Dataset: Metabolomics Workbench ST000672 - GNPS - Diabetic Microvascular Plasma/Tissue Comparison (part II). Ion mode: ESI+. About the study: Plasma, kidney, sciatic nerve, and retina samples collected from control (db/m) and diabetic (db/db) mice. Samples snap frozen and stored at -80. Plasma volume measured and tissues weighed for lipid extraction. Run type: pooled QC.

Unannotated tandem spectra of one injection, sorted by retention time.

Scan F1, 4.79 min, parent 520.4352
strong (>30%): 102.1283 520.4313
medium (5-30%): 88.1144 371.1039 414.2621 503.3184
weak (<5%): 100.1105 355.0754 413.2691 437.2174

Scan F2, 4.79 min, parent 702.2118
strong (>30%): 355.0674 371.1025 445.1190 702.2097
medium (5-30%): 223.0609 266.9978 281.0527 297.0794 341.0157 429.0751 429.0950 503.1022 667.1778
weak (<5%): 184.0692 207.0300 315.0874 463.1302 504.4608 519.1631 685.1804

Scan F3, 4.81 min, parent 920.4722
strong (>30%): 505.1995 920.4744
medium (5-30%): 833.4404
weak (<5%): 503.1859

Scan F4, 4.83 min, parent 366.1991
strong (>30%): 88.1130 279.0941 366.1992
medium (5-30%): 201.0424 223.1129 265.1286
weak (<5%): 181.0558 284.2922 324.1912

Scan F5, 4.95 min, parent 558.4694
strong (>30%): 88.1126
medium (5-30%): 133.0845 168.1217 292.2004 373.2330 523.4570
weak (<5%): 168.0677

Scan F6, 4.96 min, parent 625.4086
strong (>30%): 625.4094
medium (5-30%): 105.0730 504.4496
weak (<5%): 100.1135 222.0863 413.2709 487.3763 501.3138 504.4753 530.2252

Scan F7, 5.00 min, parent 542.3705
strong (>30%): 225.0072 507.3283 542.3762
medium (5-30%): 88.1118 100.1087 196.9733 222.9941 235.0271 495.2828 495.3116 507.4966 525.3310 525.3436 525.3921
weak (<5%): 207.0022 209.0072 477.2759 524.3865

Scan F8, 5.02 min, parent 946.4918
strong (>30%): 531.2190 946.4938
medium (5-30%): 859.4589
weak (<5%): 503.1866

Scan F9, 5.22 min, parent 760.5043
strong (>30%): 184.0732 575.5019 760.5079
medium (5-30%): 619.4695
weak (<5%): 702.5103

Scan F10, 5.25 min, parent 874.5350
strong (>30%): 874.5338
medium (5-30%): 691.4684 815.4648
weak (<5%): 689.6473 787.4498 811.7132 816.4688 871.7529

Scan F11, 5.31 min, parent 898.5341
strong (>30%): 898.5350
medium (5-30%): 715.4697 839.4597
weak (<5%): 693.4835 699.5295 811.4440 811.5321

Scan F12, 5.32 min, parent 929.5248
strong (>30%): 929.5247
medium (5-30%): 533.2369 652.5316 652.5646 725.5536 842.4744
weak (<5%): 503.1892 531.4883 533.2068 651.5247 723.4967 844.5355 861.4476 861.4802 861.5098 885.9864 912.5586

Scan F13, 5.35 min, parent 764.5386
strong (>30%): 575.5020 764.5301
medium (5-30%): 413.2717 579.5377 623.5010 747.5173

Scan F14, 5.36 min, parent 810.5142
strong (>30%): 669.4871 810.5085
medium (5-30%): 385.2736 625.5179

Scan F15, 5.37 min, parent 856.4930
strong (>30%): 856.4880
medium (5-30%): 671.5016 715.4678
weak (<5%): 184.0742 186.0798 207.9969 391.2816 485.1954 517.4720 649.5125 673.5165 693.4968 699.5222 769.4300 769.4763 797.5048 813.4472 838.5421 853.8191

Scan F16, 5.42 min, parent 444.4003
strong (>30%): 185.1161 427.3105 427.3825
medium (5-30%): 121.0609 139.1108 165.0905 167.1102 203.1301 277.2155 297.2468 315.1729 315.1874 315.2544

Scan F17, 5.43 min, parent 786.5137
strong (>30%): 645.4867 786.5089
medium (5-30%): 601.5158

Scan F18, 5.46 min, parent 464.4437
strong (>30%): 429.3738
medium (5-30%): 74.0985 149.0232 165.0888 264.2671 447.3475 464.4476
weak (<5%): 417.3217 447.4077

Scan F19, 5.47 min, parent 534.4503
strong (>30%): 88.1134 534.4506
medium (5-30%): 460.4168 461.4006 461.4194
weak (<5%): 123.1141 143.1178 144.1254

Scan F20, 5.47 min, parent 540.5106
strong (>30%): 540.5096
medium (5-30%): 59.0617
weak (<5%): 88.1136 100.1109 133.0887 264.2679 327.1996 367.1898 464.4449 482.4467 505.2620 538.7888

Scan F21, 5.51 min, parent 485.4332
strong (>30%): 59.0640 485.4315
medium (5-30%): 452.3550
weak (<5%): 88.1107 295.1572

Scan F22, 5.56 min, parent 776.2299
strong (>30%): 184.0750 281.0504 341.0150 355.0676 371.0865 371.1006 445.1131 503.1025 593.4525 717.4391
medium (5-30%): 266.9984 297.0772 415.0434 429.0938 591.5191 593.4894 635.5032 689.5495 758.5635

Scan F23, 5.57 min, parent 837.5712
strong (>30%): 696.5040
medium (5-30%): 695.5022

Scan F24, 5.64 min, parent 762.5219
strong (>30%): 577.5198 621.4890 762.5198

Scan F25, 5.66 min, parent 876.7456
strong (>30%): 184.0730 503.1861 550.3254 695.5027 874.4760
medium (5-30%): 367.1948 504.1829 677.5533 686.2510 693.4736 693.5025 787.4427 787.4677 789.4927 832.4459 833.4501 855.0074 855.5923 856.5607 874.4360
weak (<5%): 546.2387 873.7433

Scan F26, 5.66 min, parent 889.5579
strong (>30%): 878.5681
medium (5-30%): 184.0769 550.3340 561.2154 629.5388 704.5711 717.4870 841.4678 872.3895 879.5933 880.5798 881.5637 881.5878 882.5916
weak (<5%): 627.5247

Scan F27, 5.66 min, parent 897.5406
strong (>30%): 897.5461
medium (5-30%): 550.3381 698.5008 698.5190 838.5220 879.6027 881.5833
weak (<5%): 59.0676 184.0768 184.0872 550.3146 653.5552 696.4866 697.4965 733.4169 733.4570 838.5675 839.4792 839.5284 839.5536 866.5032 880.5652

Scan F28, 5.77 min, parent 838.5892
strong (>30%): 653.5400 697.5118
medium (5-30%): 651.5344 652.5369 696.5040

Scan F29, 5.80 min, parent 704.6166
strong (>30%): 184.0733
medium (5-30%): 185.0762 686.5673
weak (<5%): 124.9997

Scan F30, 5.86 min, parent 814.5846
strong (>30%): 629.5406
medium (5-30%): 342.3080 627.5337 628.5361 673.5114
weak (<5%): 341.3048

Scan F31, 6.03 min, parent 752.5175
strong (>30%): 569.5087 693.5001
medium (5-30%): 568.5051 569.4529 580.5378 611.5023 692.4948

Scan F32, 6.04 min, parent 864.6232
strong (>30%): 723.5331 806.5689
weak (<5%): 184.0727

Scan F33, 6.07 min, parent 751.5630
strong (>30%): 751.5708
medium (5-30%): 568.5053 579.5327 692.4948

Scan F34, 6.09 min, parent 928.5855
strong (>30%): 928.5811
medium (5-30%): 745.5118 869.5066
weak (<5%): 925.6118

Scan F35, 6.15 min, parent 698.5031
strong (>30%): 681.4698 698.5052
medium (5-30%): 119.0860 557.4905
weak (<5%): 413.3187 681.3665

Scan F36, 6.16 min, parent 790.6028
strong (>30%): 649.5173 732.5513
medium (5-30%): 184.0735
weak (<5%): 605.5482

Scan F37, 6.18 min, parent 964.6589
strong (>30%): 906.5982
medium (5-30%): 184.0720 779.5671 779.5928 806.5598 904.5173
weak (<5%): 833.5721 865.5579

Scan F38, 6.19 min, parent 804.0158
strong (>30%): 184.0734 662.5237 782.5515 782.5804 783.5699 784.5882
medium (5-30%): 185.0763 367.1963 368.2086 413.2598 550.3100 621.4849 623.4913 662.4988 759.4303 783.5887 783.6156 784.5708
weak (<5%): 186.0812

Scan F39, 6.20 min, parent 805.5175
strong (>30%): 184.0725 651.5343 718.5980
medium (5-30%): 367.1851 368.2034 478.3231 550.3172 579.5318 621.4799 622.4744 623.4931 717.5905 718.5723 732.5471 746.4839 759.4166 760.4451 782.5582 785.5803 802.4590 803.4649 803.9838

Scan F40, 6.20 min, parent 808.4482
strong (>30%): 184.0733 185.0762
medium (5-30%): 125.0003 186.0779 805.9928

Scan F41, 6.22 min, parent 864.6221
strong (>30%): 806.5663
medium (5-30%): 184.0730 723.5309

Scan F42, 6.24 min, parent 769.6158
strong (>30%): 580.5369
medium (5-30%): 579.5327 752.5488

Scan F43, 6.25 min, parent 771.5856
strong (>30%): 580.5358 582.5423
medium (5-30%): 184.0739 581.5450 754.5630
weak (<5%): 579.5367

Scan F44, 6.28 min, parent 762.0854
strong (>30%): 184.0734
medium (5-30%): 185.0765 186.0774 577.5205 621.4971 624.4871 718.5913 739.5604 740.5639 741.5898 759.1483
weak (<5%): 599.4905 719.5972

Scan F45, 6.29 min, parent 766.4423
strong (>30%): 625.5092
medium (5-30%): 623.5029 624.5060

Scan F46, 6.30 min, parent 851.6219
strong (>30%): 623.5015 764.5206 851.6224
medium (5-30%): 652.5304 666.5532
weak (<5%): 624.5042

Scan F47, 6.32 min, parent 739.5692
strong (>30%): 739.5646
medium (5-30%): 556.5039 680.4955
weak (<5%): 184.0754 598.4916 599.4930 624.5009

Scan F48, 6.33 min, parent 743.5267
strong (>30%): 602.5125 743.5297
medium (5-30%): 600.5040 601.5104
weak (<5%): 314.2774 628.5375

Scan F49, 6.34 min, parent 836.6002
strong (>30%): 651.5326
medium (5-30%): 184.0728 695.5001

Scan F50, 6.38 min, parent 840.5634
strong (>30%): 655.5641 699.5329 782.5672 840.5657
medium (5-30%): 184.0732

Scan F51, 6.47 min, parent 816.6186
strong (>30%): 675.5341
medium (5-30%): 758.5704

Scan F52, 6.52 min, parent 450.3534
strong (>30%): 59.0642 450.3559
medium (5-30%): 60.0585 60.0687 60.0819 88.1150 149.0293 264.1421 351.3468 391.2751 433.2064 433.4003

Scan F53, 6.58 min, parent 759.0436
strong (>30%): 184.0732
medium (5-30%): 759.0369
weak (<5%): 124.9994

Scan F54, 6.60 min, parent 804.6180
strong (>30%): 663.5349 746.5668
medium (5-30%): 184.0729 605.5488 619.5607 621.4868 745.4776

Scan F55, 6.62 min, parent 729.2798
strong (>30%): 184.0737 711.5882
medium (5-30%): 264.2695 265.2751 282.2778 283.2856 363.2829 530.5208 548.5345 549.5453 549.5711 587.5331 686.4963 710.5948 711.6331
weak (<5%): 125.0074 549.5243

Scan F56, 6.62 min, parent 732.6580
strong (>30%): 184.0733 185.0761
medium (5-30%): 125.0003 714.5976 730.2689

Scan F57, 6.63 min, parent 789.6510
strong (>30%): 184.0732 731.6032
medium (5-30%): 604.5330 730.4857

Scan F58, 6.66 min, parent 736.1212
strong (>30%): 184.0734
medium (5-30%): 185.0763
weak (<5%): 125.0000

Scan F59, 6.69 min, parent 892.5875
strong (>30%): 751.5641 834.5981 892.5864
medium (5-30%): 184.0731 832.5407

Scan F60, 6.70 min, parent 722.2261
strong (>30%): 184.0730 551.4944 577.5171 607.5515
medium (5-30%): 579.5062 579.5418 581.5159

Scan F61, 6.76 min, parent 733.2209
strong (>30%): 184.0726
medium (5-30%): 185.0760

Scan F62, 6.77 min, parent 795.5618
strong (>30%): 654.5421 795.5638
medium (5-30%): 652.5347 653.5389
weak (<5%): 184.0729

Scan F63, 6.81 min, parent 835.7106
strong (>30%): 184.0723 185.0745
medium (5-30%): 124.9995 832.9368
weak (<5%): 184.9609
